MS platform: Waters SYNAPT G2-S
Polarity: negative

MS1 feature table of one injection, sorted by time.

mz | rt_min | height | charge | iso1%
300.903 | 6.69 | 2.0e2 | - | -
518.081 | 6.69 | 1.9e2 | - | -
462.065 | 6.69 | 4.0e2 | - | -
188.949 | 6.69 | 3.9e2 | - | -
251.096 | 6.69 | 3.2e2 | - | -
687.430 | 6.69 | 3.0e2 | - | -
845.446 | 6.69 | 2.9e2 | - | -
358.873 | 6.69 | 2.7e2 | - | -
158.979 | 6.69 | 2.4e2 | - | -
145.931 | 6.69 | 2.3e2 | - | -
153.019 | 6.69 | 2.0e2 | - | -
332.873 | 6.69 | 1.8e2 | - | -
684.809 | 6.69 | 1.6e2 | - | -
318.102 | 6.69 | 2.0e2 | - | -
311.157 | 6.70 | 4.9e2 | - | -
398.867 | 6.70 | 4.2e2 | - | -
134.866 | 6.70 | 4.2e2 | - | -
1061.446 | 6.70 | 3.3e2 | - | -
368.889 | 6.70 | 3.3e2 | - | -
130.088 | 6.70 | 2.3e2 | - | -
339.867 | 6.70 | 2.3e2 | - | -
1009.531 | 6.70 | 1.9e2 | - | -
617.276 | 6.71 | 3.7e2 | - | -
346.056 | 6.71 | 3.1e2 | - | -
1060.446 | 6.72 | 6.9e2 | 2 | 71
939.424 | 6.72 | 3.7e2 | - | -
480.283 | 6.72 | 3.6e2 | - | -
1014.188 | 6.72 | 3.1e2 | - | -
845.455 | 6.72 | 2.9e2 | - | -
733.319 | 6.72 | 2.9e2 | - | -
1071.434 | 6.72 | 2.2e2 | - | -
284.932 | 6.72 | 2.1e2 | - | -
359.126 | 6.73 | 5.4e2 | - | -
322.913 | 6.73 | 3.4e2 | - | -
410.137 | 6.73 | 1.6e2 | - | -
178.948 | 6.73 | 1.5e2 | - | -
666.249 | 6.73 | 6.6e2 | - | -
243.879 | 6.73 | 4.7e2 | - | -
427.232 | 6.73 | 4.6e2 | - | -
220.054 | 6.73 | 2.8e2 | - | -
582.878 | 6.73 | 2.3e2 | - | -
238.932 | 6.73 | 2.3e2 | - | -
555.349 | 6.73 | 1.8e2 | - | -
456.100 | 6.73 | 1.4e2 | - | -
310.931 | 6.74 | 7.3e2 | - | -
506.592 | 6.74 | 6.0e2 | - | -
320.887 | 6.74 | 4.3e2 | - | -
292.986 | 6.74 | 3.2e2 | - | -
267.073 | 6.74 | 2.8e2 | - | -
512.110 | 6.74 | 2.6e2 | - | -
1008.523 | 6.74 | 2.4e2 | - | -
228.893 | 6.74 | 1.7e2 | - | -
347.136 | 6.74 | 1.7e2 | - | -
89.025 | 6.74 | 6.9e2 | - | -
381.106 | 6.74 | 4.1e2 | - | -
704.162 | 6.74 | 3.1e2 | - | -
616.303 | 6.74 | 3.1e2 | - | -
182.955 | 6.74 | 3.0e2 | - | -
544.278 | 6.74 | 3.0e2 | - | -
810.312 | 6.74 | 2.4e2 | - | -
184.950 | 6.74 | 2.0e2 | - | -
538.105 | 6.74 | 1.9e2 | - | -
144.960 | 6.74 | 2.8e2 | - | -
195.912 | 6.74 | 1.9e2 | - | -
242.013 | 6.75 | 7.0e2 | - | -
680.198 | 6.75 | 5.3e2 | - | -
157.012 | 6.75 | 4.7e2 | - | -
472.178 | 6.75 | 2.4e2 | - | -
401.154 | 6.76 | 5.3e2 | - | -
484.129 | 6.76 | 3.9e2 | - | -
462.147 | 6.76 | 2.9e2 | - | -
186.873 | 6.76 | 2.7e2 | - | -
739.282 | 6.76 | 1.2e2 | - | -
386.132 | 6.77 | 6.7e2 | - | -
320.124 | 6.77 | 4.2e2 | - | -
337.038 | 6.77 | 3.4e2 | - | -
552.114 | 6.77 | 2.8e2 | - | -
416.143 | 6.78 | 6.7e2 | - | -
695.263 | 6.78 | 6.6e2 | - | -
359.020 | 6.78 | 3.4e2 | - | -
272.089 | 6.78 | 3.3e2 | - | -
648.087 | 6.78 | 3.1e2 | - | -
241.072 | 6.78 | 3.1e2 | - | -
213.113 | 6.78 | 2.3e2 | - | -
768.371 | 6.78 | 1.8e2 | - | -
413.043 | 6.78 | 1.7e2 | - | -
306.076 | 6.79 | 7.7e2 | - | -
615.345 | 6.79 | 6.9e2 | - | -
435.223 | 6.79 | 4.7e2 | - | -
342.107 | 6.79 | 4.0e2 | - | -
423.136 | 6.79 | 3.9e2 | - | -
289.885 | 6.79 | 3.3e2 | - | -
167.918 | 6.79 | 2.4e2 | - | -
216.123 | 6.81 | 3.1e2 | - | -
786.871 | 6.81 | 2.7e2 | - | -
272.881 | 6.81 | 2.2e2 | - | -
340.835 | 6.81 | 1.9e2 | - | -
879.376 | 6.82 | 3.6e2 | - | -
669.368 | 6.82 | 2.2e2 | - | -
273.092 | 6.82 | 4.9e2 | - | -
616.348 | 6.82 | 2.8e2 | - | -
195.913 | 6.82 | 2.2e2 | - | -
704.161 | 6.82 | 1.8e2 | - | -
134.008 | 6.82 | 1.5e2 | - | -
901.359 | 6.83 | 5.6e2 | - | -
756.297 | 6.83 | 3.5e2 | - | -
787.371 | 6.83 | 3.3e2 | - | -
611.144 | 6.83 | 3.2e2 | - | -
328.902 | 6.83 | 2.7e2 | - | -
377.199 | 6.83 | 2.7e2 | - | -
485.133 | 6.83 | 2.2e2 | - | -
398.867 | 6.84 | 7.2e2 | - | -
699.377 | 6.84 | 5.1e2 | - | -
813.391 | 6.84 | 3.3e2 | - | -
314.122 | 6.84 | 3.1e2 | - | -
706.252 | 6.84 | 2.5e2 | - | -
182.955 | 6.84 | 2.3e2 | - | -
444.245 | 6.84 | 2.2e2 | - | -
375.094 | 6.85 | 3.8e2 | - | -
790.414 | 6.85 | 2.4e2 | - | -
192.928 | 6.85 | 1.8e2 | - | -
323.074 | 6.89 | 5.0e2 | - | -
431.233 | 6.89 | 3.4e2 | - | -
745.908 | 6.89 | 2.6e2 | - | -
321.154 | 6.89 | 2.6e2 | - | -
906.055 | 6.89 | 1.6e2 | - | -
511.105 | 6.90 | 5.7e2 | - | -
212.082 | 6.90 | 3.6e2 | - | -
391.136 | 6.92 | 7.1e2 | - | -
285.170 | 6.92 | 5.7e2 | - | -
130.088 | 6.92 | 5.6e2 | - | -
704.144 | 6.92 | 5.0e2 | - | -
296.094 | 6.92 | 4.3e2 | - | -
284.111 | 6.92 | 3.8e2 | - | -
695.763 | 6.92 | 3.7e2 | - | -
196.920 | 6.92 | 2.9e2 | - | -
392.577 | 6.92 | 2.5e2 | - | -
292.986 | 6.92 | 2.3e2 | - | -
397.077 | 6.92 | 1.8e2 | - | -
358.056 | 6.93 | 4.0e2 | - | -
1063.527 | 6.93 | 3.3e2 | - | -
914.429 | 6.93 | 2.9e2 | - | -
392.850 | 6.93 | 2.2e2 | - | -
154.947 | 6.93 | 2.0e2 | - | -
539.178 | 6.94 | 4.3e2 | - | -
321.092 | 6.94 | 2.8e2 | - | -
381.230 | 6.94 | 2.5e2 | - | -
324.862 | 6.94 | 2.2e2 | - | -
512.270 | 6.94 | 2.1e2 | - | -
499.289 | 6.94 | 3.5e2 | - | -
1064.025 | 6.95 | 2.8e2 | - | -
912.490 | 6.95 | 2.5e2 | - | -
516.267 | 6.95 | 2.5e2 | - | -
339.867 | 6.95 | 2.2e2 | - | -
293.114 | 6.95 | 4.8e2 | - | -
201.038 | 6.95 | 4.0e2 | - | -
651.322 | 6.95 | 3.9e2 | - | -
530.278 | 6.95 | 3.9e2 | - | -
293.077 | 6.95 | 3.3e2 | - | -
821.412 | 6.95 | 2.7e2 | - | -
611.141 | 6.95 | 2.5e2 | - | -
517.582 | 6.95 | 2.5e2 | - | -
272.882 | 6.95 | 2.3e2 | - | -
928.033 | 6.95 | 2.2e2 | - | -
651.329 | 6.96 | 4.8e2 | - | -
496.172 | 6.96 | 3.9e2 | - | -
328.904 | 6.96 | 3.1e2 | - | -
518.200 | 6.96 | 3.1e2 | - | -
588.897 | 6.96 | 2.4e2 | - | -
443.227 | 6.96 | 2.3e2 | - | -
696.266 | 6.96 | 2.3e2 | - | -
393.080 | 6.96 | 2.2e2 | - | -
425.216 | 6.96 | 3.3e2 | - | -
102.957 | 6.96 | 2.4e2 | - | -
193.033 | 6.96 | 2.2e2 | - | -
195.912 | 6.96 | 1.9e2 | - | -
982.533 | 6.96 | 1.7e2 | - | -
256.955 | 6.96 | 1.6e2 | - | -
573.288 | 6.96 | 5.4e2 | - | -
913.436 | 6.96 | 4.4e2 | - | -
352.096 | 6.96 | 2.3e2 | - | -
326.042 | 6.96 | 2.0e2 | - | -
868.098 | 6.96 | 1.8e2 | - | -
193.036 | 6.96 | 1.6e2 | - | -
182.028 | 6.97 | 5.7e2 | - | -
298.093 | 6.97 | 5.3e2 | - | -
1085.494 | 6.97 | 4.9e2 | - | -
345.109 | 6.97 | 3.7e2 | - | -
466.853 | 6.97 | 3.6e2 | - | -
251.097 | 6.97 | 3.1e2 | - | -
322.915 | 6.97 | 2.8e2 | - | -
192.929 | 6.97 | 2.6e2 | - | -
490.013 | 6.97 | 2.6e2 | - | -
630.291 | 6.97 | 2.2e2 | - | -
739.277 | 6.97 | 2.1e2 | - | -
541.306 | 6.97 | 1.8e2 | - | -
528.052 | 6.97 | 5.3e2 | - | -
218.982 | 6.97 | 5.2e2 | - | -
385.099 | 6.97 | 3.7e2 | - | -
388.117 | 6.97 | 3.1e2 | - | -
